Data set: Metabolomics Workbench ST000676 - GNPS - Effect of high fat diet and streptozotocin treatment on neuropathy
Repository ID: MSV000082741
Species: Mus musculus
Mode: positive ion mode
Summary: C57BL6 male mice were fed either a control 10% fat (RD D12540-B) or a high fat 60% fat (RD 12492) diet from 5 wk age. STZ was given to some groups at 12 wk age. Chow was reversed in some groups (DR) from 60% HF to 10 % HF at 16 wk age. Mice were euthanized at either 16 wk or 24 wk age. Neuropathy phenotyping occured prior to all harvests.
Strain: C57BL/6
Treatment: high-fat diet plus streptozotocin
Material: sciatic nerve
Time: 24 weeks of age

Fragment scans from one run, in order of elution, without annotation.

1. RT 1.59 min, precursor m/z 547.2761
Ion m/z      Int.
59.0623      7
119.0827     10
119.0935     3
184.0638     2
184.0783     1
221.1439     2
292.2378     2
338.9998     2
383.1356     1
404.2435     1
421.0125     2
424.9655     3
426.9784     1
487.1530     9
529.3743     2
530.3357     1
530.3666     13
547.2740     100

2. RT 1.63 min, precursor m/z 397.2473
Ion m/z      Int.
59.0629      32
88.1142      3
119.0270     6
119.0853     5
133.0637     3
135.0796     5
256.9685     7
263.1276     3
337.0337     2
337.1174     2
337.2003     2
338.9565     5
356.1131     2
379.2181     3
379.3157     2
379.3369     2
380.1931     2
397.2469     100

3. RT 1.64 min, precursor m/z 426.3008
Ion m/z      Int.
88.1122      51
195.1234     3
288.9315     5
321.9511     2
325.1856     2
349.1980     4
354.8730     3
367.1705     5
367.1923     9
367.2064     7
368.0005     6
368.1877     6
385.2197     3
385.2529     2
409.2840     15
409.3275     12
426.3001     100

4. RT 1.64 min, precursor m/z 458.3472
Ion m/z      Int.
121.0631     5
133.0837     7
135.0799     3
161.1328     4
165.0907     5
209.1169     5
291.2231     5
315.1819     32
400.3256     7
423.3089     3
423.3334     4
441.2387     6
441.3176     71
441.3685     4
458.3420     100

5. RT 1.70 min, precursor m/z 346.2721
Ion m/z      Int.
59.0626      6
95.0917      5
98.9842      60
135.1217     5
174.9910     23
175.1490     5
176.9902     20
251.0067     11
252.9959     21
286.1749     15
311.1616     8
311.1981     10
329.0033     100
329.0799     25
329.2150     6
329.2247     6
329.2511     8
346.2699     48

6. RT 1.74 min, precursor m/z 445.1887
Ion m/z      Int.
59.0628      3
60.0825      2
85.0293      10
145.0546     4
167.0824     2
205.0381     4
215.1371     3
215.1469     2
223.0509     12
241.0595     3
243.1741     3
257.0429     5
271.2015     4
279.1143     6
333.0623     9
335.1740     6
389.1259     26
445.1894     100

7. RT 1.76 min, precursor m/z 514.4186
Ion m/z      Int.
59.0611      3
89.0607      4
100.1097     4
133.0875     4
135.0939     3
178.1129     3
239.1454     2
327.2035     11
328.2057     13
328.2275     5
329.2065     19
415.2073     5
454.1792     2
458.1578     10
479.2825     3
497.3965     11
497.4377     3
514.4207     100

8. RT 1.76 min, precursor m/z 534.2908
Ion m/z      Int.
104.1115     3
119.0855     2
162.9453     2
237.1584     1
238.1678     3
475.2119     4
475.2316     10
475.2617     1
534.2944     100

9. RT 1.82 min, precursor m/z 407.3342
Ion m/z      Int.
87.0578      22
88.1139      30
89.0604      8
129.0539     45
129.1005     100
129.1088     27
133.0829     9
156.9637     30
239.1435     56
239.1580     37
286.9806     41
301.1346     28
324.1794     14
349.2136     45
375.2375     31
390.3362     63

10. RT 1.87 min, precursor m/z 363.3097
Ion m/z      Int.
59.0641      10
89.0597      12
133.0852     12
177.1083     14
195.1253     100
242.9454     7
242.9817     20
251.0444     13
278.2241     7
280.1744     18
280.2004     7
281.1786     19
285.1814     7
310.2560     11
326.8515     8
328.1797     8
328.2507     30
346.2548     12

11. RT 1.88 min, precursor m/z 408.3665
Ion m/z      Int.
129.1026     3
130.1577     4
133.0913     2
149.0232     24
167.0339     3
177.1177     2
195.1219     17
261.1401     3
301.1379     4
348.1733     4
363.3257     6
373.3045     2
391.2577     3
391.2836     19
391.3069     5
391.3303     3
391.3441     7
408.3726     100

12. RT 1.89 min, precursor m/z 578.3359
Ion m/z      Int.
88.1120      15
435.1750     4
457.2041     96
475.1930     6
517.1553     10
518.2527     100
578.3385     74

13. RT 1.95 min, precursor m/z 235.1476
Ion m/z      Int.
57.0723      17
179.1050     47
189.0692     4
190.0735     5
204.0922     4
205.1030     22
217.1446     5
220.1235     100

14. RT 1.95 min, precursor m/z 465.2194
Ion m/z      Int.
119.0855     8
165.0440     8
213.0584     9
220.1245     36
223.1499     10
225.0658     7
235.1459     100
237.1650     40
299.1223     11
301.1383     22
313.1272     5
313.1446     12
331.1423     70
387.1889     4
405.2198     7

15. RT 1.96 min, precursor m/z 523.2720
Ion m/z      Int.
59.0618      19
86.0952      2
104.1059     9
105.1093     3
184.0713     43
185.0777     12
340.2934     2
504.3351     2
505.3488     20
521.6802     3
523.2693     100

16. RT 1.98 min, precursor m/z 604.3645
Ion m/z      Int.
74.0990      1
88.1136      13
331.1397     1
415.2335     1
435.1693     1
441.2444     3
441.3266     2
483.2506     1
491.2418     1
507.2030     1
515.1625     8
543.1727     1
543.1833     1
546.3458     1
558.1968     4
568.2169     2
587.3898     1
604.3581     100

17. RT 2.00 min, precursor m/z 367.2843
Ion m/z      Int.
88.1126      100
89.1161      29
280.1003     4
322.3094     10

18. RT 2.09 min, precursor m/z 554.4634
Ion m/z      Int.
133.0855     2
327.1987     9
371.1031     2
397.0714     4
451.2182     44
453.1317     3
496.3162     3
496.3334     3
509.1796     10
510.3424     2
537.4418     2
554.4631     100

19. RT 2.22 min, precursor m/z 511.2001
Ion m/z      Int.
104.1077     5
105.1107     1
184.0714     28
185.0760     6
455.1343     22
493.3475     11
511.1964     100

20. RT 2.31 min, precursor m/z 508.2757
Ion m/z      Int.
104.1077     4
167.9804     4
184.0737     2
367.2856     12
447.2237     30
491.2166     2
508.2771     100

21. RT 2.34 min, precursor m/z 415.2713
Ion m/z      Int.
119.0847     13
295.1931     100
313.2062     5
355.2166     21
355.2512     5

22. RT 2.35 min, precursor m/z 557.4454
Ion m/z      Int.
59.0682      13
119.0946     14
133.0858     35
279.0973     27
279.1588     16
301.1485     87
301.2021     57
301.2183     100
371.2227     39
371.2421     29
372.2388     19
417.1796     31
437.1223     42
437.1843     16
437.2139     78
453.2210     53
497.1601     70
540.4058     52

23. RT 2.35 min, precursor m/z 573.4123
Ion m/z      Int.
295.1926     4
317.2029     7
453.1835     72
469.1246     4
471.2029     3
513.1113     12
513.1564     10
513.1989     6
513.2291     13
573.4203     100

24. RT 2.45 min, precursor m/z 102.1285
Ion m/z      Int.
60.0464      100
60.0828      17
102.1269     66

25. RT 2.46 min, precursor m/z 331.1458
Ion m/z      Int.
91.0528      15
98.9834      12
149.0218     14
150.0227     10
150.0331     8
174.9917     6
176.9898     9
206.0894     8
220.1241     71
223.1467     7
235.1488     65
253.0041     11
264.2478     7
281.1000     8
314.1402     14
314.1611     6
314.2307     8
331.1489     100

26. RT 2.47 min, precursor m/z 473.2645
Ion m/z      Int.
59.0633      15
88.1131      1
301.1358     3
301.1544     1
370.8853     1
410.9705     2
413.2477     2
438.3122     4
473.2634     100

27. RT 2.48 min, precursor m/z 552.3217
Ion m/z      Int.
88.1126      13
184.0703     1
184.0799     1
331.1468     4
449.2520     4
476.2307     9
476.2445     2
494.2285     4
494.2492     3
534.2808     1
535.2763     2
552.3257     100

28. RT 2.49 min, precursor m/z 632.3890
Ion m/z      Int.
101.1050     2
102.1297     13
178.0897     3
302.1484     7
469.3617     5
533.2814     6
547.3615     21
632.3926     100

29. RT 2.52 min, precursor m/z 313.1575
Ion m/z      Int.
91.0549      73
149.0225     100
205.0849     32
235.1469     4
239.0694     5
296.2298     4

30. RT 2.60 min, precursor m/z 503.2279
Ion m/z      Int.
88.1099      6
147.0209     9
321.0244     14
321.0471     5
323.2316     10
338.9638     7
377.0949     100
383.2272     18
398.9718     5
443.1218     8
443.2021     8
486.2242     8
486.3599     20
503.2283     68

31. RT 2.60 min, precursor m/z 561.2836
Ion m/z      Int.
59.0637      7
59.0715      1
301.1565     9
396.8672     1
455.1783     5
459.2299     3
520.2917     10
561.2894     100

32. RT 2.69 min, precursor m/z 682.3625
Ion m/z      Int.
525.1754     2
581.2401     12
637.3051     23
682.3625     100

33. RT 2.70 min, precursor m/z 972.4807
Ion m/z      Int.
581.2425     12
637.3049     100
638.3115     11
654.3312     37
972.4813     35

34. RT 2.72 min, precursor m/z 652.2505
Ion m/z      Int.
184.0707     8
592.2169     17
635.2797     100
635.3033     37
635.3324     22

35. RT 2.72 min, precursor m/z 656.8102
Ion m/z      Int.
526.1873     6
527.1851     7
581.2380     18
582.2440     10
583.2465     39
637.3036     50
638.3085     6
639.3104     100
640.3143     12
654.3334     10
656.8089     24

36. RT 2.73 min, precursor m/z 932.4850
Ion m/z      Int.
581.2391     9
637.3064     100
654.3325     61
932.4830     16

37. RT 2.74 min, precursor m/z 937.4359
Ion m/z      Int.
301.1404     31
659.2872     85
937.4394     100

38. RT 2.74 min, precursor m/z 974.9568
Ion m/z      Int.
581.2552     13
637.3075     100
638.2939     6
638.3173     8
654.3207     16
654.3412     9
654.3630     5
655.3266     5
659.2668     19
659.2919     64
974.9594     100

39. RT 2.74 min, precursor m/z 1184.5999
Ion m/z      Int.
531.2729     100
548.2996     10
637.3098     10
654.3291     5
1184.6013    76

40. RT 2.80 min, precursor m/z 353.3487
Ion m/z      Int.
59.0623      5
74.0979      22
75.1020      6
127.0858     5
209.1153     4
270.1115     5
293.0657     6
308.2926     72
335.2926     10
336.3252     17
353.3501     100

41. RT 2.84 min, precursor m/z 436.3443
Ion m/z      Int.
149.0234     19
181.0294     5
184.0685     3
217.0499     2
261.0392     3
279.1568     4
377.1225     11
383.3235     3
391.2839     12
401.3002     2
419.2544     49
419.3122     6
419.3590     3
436.3497     100

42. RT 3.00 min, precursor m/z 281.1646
Ion m/z      Int.
149.0229     52
150.0257     78
151.0280     100
205.0898     6
206.0872     7
207.0898     18
281.1654     23

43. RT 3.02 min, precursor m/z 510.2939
Ion m/z      Int.
104.1068     6
124.9926     2
133.0871     2
167.9785     7
184.0729     11
283.1710     3
449.2439     37
467.2609     6
493.4041     5
510.2917     100

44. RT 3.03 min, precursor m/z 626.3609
Ion m/z      Int.
88.1116      13
169.0848     1
348.1812     1
445.2192     3
504.2837     2
506.2745     3
506.2936     1
510.2935     3
566.2964     5
566.3230     2
609.5137     2
626.3600     100

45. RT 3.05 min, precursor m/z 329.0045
Ion m/z      Int.
59.0629      10
88.1122      4
98.9842      88
139.0118     4
171.1059     4
174.9917     34
176.9909     20
250.9969     20
251.0143     4
252.9957     46
284.2932     23
311.2161     7
311.3073     5
312.1472     7
312.2241     6
312.2978     6
312.3259     12
329.0043     100

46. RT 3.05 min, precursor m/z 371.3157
Ion m/z      Int.
59.0628      100
88.1118      29
111.0432     14
129.0528     46
164.9556     13
166.9498     25
166.9608     9
259.1895     10
266.9961     31
268.2592     9
268.8763     8
268.9777     77
281.0467     11
354.2001     8
354.3694     23
355.0708     37
355.2192     8
371.3178     85

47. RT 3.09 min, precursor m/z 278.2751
Ion m/z      Int.
98.9749      6
121.0287     4
149.0221     100
158.0119     14
205.0844     17

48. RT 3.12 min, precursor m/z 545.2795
Ion m/z      Int.
183.0424     13
229.0018     25
379.1092     10
435.1700     100
545.2813     66

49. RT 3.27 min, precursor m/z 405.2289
Ion m/z      Int.
323.2247     82
341.2340     5
345.2184     9
364.2513     9
405.2300     100

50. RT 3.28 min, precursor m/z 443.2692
Ion m/z      Int.
309.2108     36
323.2258     100
383.2477     26
383.2879     4
443.2630     65

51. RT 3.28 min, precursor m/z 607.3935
Ion m/z      Int.
301.1396     100
323.2256     17
329.2428     57
607.3905     93

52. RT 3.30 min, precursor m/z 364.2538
Ion m/z      Int.
255.2511     4
323.2247     100
329.1876     5
329.2969     36
346.3083     7
347.3042     13
347.3187     9

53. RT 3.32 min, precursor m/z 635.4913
Ion m/z      Int.
184.0783     2
329.2423     27
357.2256     2
515.1292     2
573.1422     1
594.1730     1
635.4894     100

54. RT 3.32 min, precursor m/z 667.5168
Ion m/z      Int.
301.1349     3
309.2115     15
323.2257     31
383.2463     2
383.2666     4
413.2776     2
552.4935     2
563.2310     6
563.2610     2
563.2703     2
581.2803     2
607.2504     2
607.3908     4
607.4993     38
607.5515     2
667.5186     100

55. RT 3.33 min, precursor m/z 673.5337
Ion m/z      Int.
143.1554     3
283.2177     3
301.1378     5
329.2468     65
367.2812     13
389.2564     5
519.9954     3
548.0224     9
590.1443     7
613.4906     5
613.5075     18
629.1954     3
629.2627     3
631.4881     4
673.5340     100

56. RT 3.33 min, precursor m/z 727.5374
Ion m/z      Int.
309.2152     19
323.2243     11
443.2794     9
449.3337     6
607.4850     17
607.5096     11
667.2170     4
667.5195     100
683.4049     8

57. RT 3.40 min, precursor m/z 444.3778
Ion m/z      Int.
59.0624      25
88.1133      4
185.1166     9
301.1340     2
323.2296     6
324.2279     14
353.3110     2
384.2375     3
384.2538     3
386.2962     2
399.2460     2
409.3239     2
409.3721     3
427.2574     2
427.3289     2
427.3738     9
427.3900     3
444.3796     100

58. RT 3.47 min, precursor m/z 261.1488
Ion m/z      Int.
98.9760      100
99.9791      31
140.0039     37
140.9991     8
158.9966     37
159.0304     16
160.0001     49
160.0380     8
201.0006     6
201.0577     21
226.1797     16

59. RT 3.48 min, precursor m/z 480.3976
Ion m/z      Int.
59.0632      3
88.1134      57
89.1163      27
167.9925     25
281.0533     3
308.3289     2
308.3463     2
339.2884     3
339.3032     2
462.2511     16
480.3953     100

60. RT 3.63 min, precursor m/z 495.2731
Ion m/z      Int.
301.1410     4
413.2657     100

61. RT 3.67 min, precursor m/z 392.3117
Ion m/z      Int.
149.0229     100
150.0261     50
167.0334     14
168.0367     7
279.1591     5
280.1623     9

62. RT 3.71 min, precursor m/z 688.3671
Ion m/z      Int.
105.0717     4
149.0220     13
150.0267     5
279.1588     6
280.1620     7
281.1610     4
285.1688     8
391.2838     27
392.2860     26
393.2903     19
431.2264     24
503.3127     14
549.2590     7
549.2837     6
551.2828     43
653.4514     5
671.3365     61
688.3669     100

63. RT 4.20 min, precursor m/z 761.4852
Ion m/z      Int.
179.1075     2
184.0720     29
185.0752     5
219.1727     52
744.4587     9
761.4822     100

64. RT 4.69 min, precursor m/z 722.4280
Ion m/z      Int.
102.1280     22
509.1809     1
565.2479     1
621.3082     20
722.4275     100

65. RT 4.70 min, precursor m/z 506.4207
Ion m/z      Int.
88.1131      45
147.0280     2
377.0826     4
445.9541     6
455.2899     3
506.4200     100

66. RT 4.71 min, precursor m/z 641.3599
Ion m/z      Int.
511.1892     8
512.1884     12
567.2504     5
568.2526     13
623.3169     7
624.3176     100

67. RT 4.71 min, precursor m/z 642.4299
Ion m/z      Int.
505.3540     6
512.1920     7
513.1949     8
569.2574     9
625.3209     100
625.4039     10
642.4352     11

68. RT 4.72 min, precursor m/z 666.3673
Ion m/z      Int.
509.1855     13
565.2468     11
621.3096     100
666.3668     91

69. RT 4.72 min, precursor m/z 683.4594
Ion m/z      Int.
510.1887     10
511.1895     16
566.2491     6
567.2535     16
622.3092     20
623.3154     100

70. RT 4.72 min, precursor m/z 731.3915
Ion m/z      Int.
111.0601     2
111.0920     38
184.0725     11
340.2938     3
643.2880     2
646.2985     2
731.3885     100

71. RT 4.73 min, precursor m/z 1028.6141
Ion m/z      Int.
565.2406     8
621.3093     100
638.3340     43
1028.6077    21

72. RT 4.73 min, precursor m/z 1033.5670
Ion m/z      Int.
413.2641     35
643.2899     65
1033.5667    100

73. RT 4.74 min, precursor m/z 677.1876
Ion m/z      Int.
579.5203     19
621.2877     19
621.3035     13
660.3254     100
677.1896     7

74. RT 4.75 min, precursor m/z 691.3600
Ion m/z      Int.
71.0617      15
301.1435     6
413.2670     19
576.5066     5
640.7871     1
691.3638     100
